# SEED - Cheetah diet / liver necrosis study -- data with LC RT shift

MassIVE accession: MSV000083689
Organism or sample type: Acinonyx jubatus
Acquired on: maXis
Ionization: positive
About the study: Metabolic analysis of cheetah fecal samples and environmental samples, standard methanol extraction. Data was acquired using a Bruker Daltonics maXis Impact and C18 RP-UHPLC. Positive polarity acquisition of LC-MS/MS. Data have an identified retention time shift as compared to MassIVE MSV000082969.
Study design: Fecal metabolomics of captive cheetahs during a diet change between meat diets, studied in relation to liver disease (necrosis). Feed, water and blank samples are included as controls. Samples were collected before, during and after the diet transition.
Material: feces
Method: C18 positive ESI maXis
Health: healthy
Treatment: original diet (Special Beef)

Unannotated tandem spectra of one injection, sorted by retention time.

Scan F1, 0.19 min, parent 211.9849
-----
    68.9806,6
    84.9594,100
    86.9936,21
    88.9916,5
    96.9296,6
    99.0025,6
    102.9721,10
    105.0037,10
    110.0095,22
    112.9224,5
    117.0393,7
    128.0196,10
    129.0221,7
    130.9333,7
    140.9183,24
    145.0282,6
    148.9407,6
    158.9289,47
    176.9358,18
-----

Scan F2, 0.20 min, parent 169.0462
-----
    68.9823,20
    69.9834,5
    82.0156,3
    83.0333,2
    84.9600,100
    86.9930,29
    87.9947,4
    88.9526,3
    88.9909,4
    95.0612,4
    96.9877,6
    99.0295,4
    100.0258,2
    101.0222,2
    102.9710,5
    105.0038,14
    106.0049,2
    110.0096,9
    111.0105,2
    117.0397,6
    118.0383,3
    123.0129,3
    127.0218,4
    128.0210,6
    135.0506,2
    145.0335,3
    146.0308,5
    147.0321,2
-----

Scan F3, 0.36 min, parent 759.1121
-----
    121.0649,24
    122.0680,4
    138.0908,15
    540.0065,2
    622.0295,100
    623.0303,15
    624.0348,3
-----

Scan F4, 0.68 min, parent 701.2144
-----
    644.0085,14
    701.2098,100
-----

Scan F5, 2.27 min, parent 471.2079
-----
    132.0648,16
    166.0455,3
    195.0766,66
    196.0792,9
    223.0709,100
    224.0661,4
    294.1422,9
    322.1391,13
-----

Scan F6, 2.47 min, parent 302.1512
-----
    70.0659,3
    72.0810,2
    84.0798,2
    86.0966,3
    102.0924,2
    114.0374,2
    114.0891,2
    120.0806,2
    126.0907,3
    128.0725,3
    130.0650,6
    132.0809,3
    148.0761,13
    156.0676,2
    158.0937,2
    159.1139,5
    169.0769,2
    170.0841,5
    176.0718,4
    180.0804,11
    182.0954,4
    197.1085,8
    199.1220,6
    226.0879,2
    227.0979,3
    243.1124,100
    244.1153,14
    302.1525,3
-----

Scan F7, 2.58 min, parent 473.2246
-----
    116.0707,14
    161.0711,2
    166.0513,2
    167.0807,2
    179.0809,3
    195.0763,64
    196.0791,6
    213.0873,5
    223.0713,100
    224.0740,13
    232.1456,3
    241.0827,3
    294.1445,9
    295.1455,3
    322.1397,7
-----

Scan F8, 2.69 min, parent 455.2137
-----
    116.0703,13
    122.0601,2
    161.0710,3
    166.0500,4
    167.0815,2
    195.0768,79
    196.0800,8
    213.0881,3
    223.0713,100
    224.0749,14
    232.1445,3
    294.1440,8
    322.1390,5
-----

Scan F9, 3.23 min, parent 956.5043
-----
    187.1089,31
    229.1195,11
    270.1819,13
    273.1207,29
    286.1416,16
    300.1566,13
    328.1872,32
    329.1887,11
    371.2349,13
    385.2079,18
    399.2232,64
    400.2257,16
    441.2217,12
    459.2221,48
    470.2986,16
    498.2984,30
    527.2834,13
    558.2787,20
    626.3495,21
    627.3493,12
    654.3103,14
    742.4119,16
    752.3937,28
    753.3854,18
    770.4010,93
    771.4039,48
    938.4954,14
    956.5080,100
-----

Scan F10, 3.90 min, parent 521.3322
-----
    86.0968,65
    87.1001,4
    120.0797,12
    124.0767,5
    138.0900,4
    156.0760,4
    166.0872,25
    167.0910,5
    180.1023,27
    182.0814,6
    199.1805,100
    200.1828,11
    215.1391,13
    227.1748,60
    228.1823,6
    231.1124,29
    232.1134,8
    243.1316,12
    255.1163,4
    271.0605,38
    272.0659,5
    277.1176,43
    278.1192,9
    295.1660,14
    296.1727,4
    303.1716,10
    310.1785,5
    518.3693,5
-----

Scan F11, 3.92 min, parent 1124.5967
-----
    173.0948,13
    183.1507,10
    189.0876,15
    211.1441,11
    215.1389,63
    216.1436,11
    425.2767,80
    426.2791,16
    487.2118,11
    524.3442,15
    567.2037,10
    584.2316,14
    585.2341,9
    601.2616,17
    638.3898,9
    655.3094,12
    665.2900,8
    666.2764,19
    682.3102,10
    683.3039,75
    684.3014,27
    685.3129,9
    700.3253,100
    701.3320,36
    702.3316,9
    910.4625,41
    911.4724,18
    1124.5955,92
-----

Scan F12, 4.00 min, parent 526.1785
-----
    214.9566,3
    351.1678,3
    357.1709,3
    369.1743,7
    387.1832,11
    388.1876,4
    405.1966,11
    406.2003,3
    423.2089,5
    425.1338,2
    467.1397,5
    485.1512,56
    486.1546,15
    487.1542,6
    503.1629,100
    504.1646,24
    505.1642,11
    507.1523,2
    521.1739,4
-----
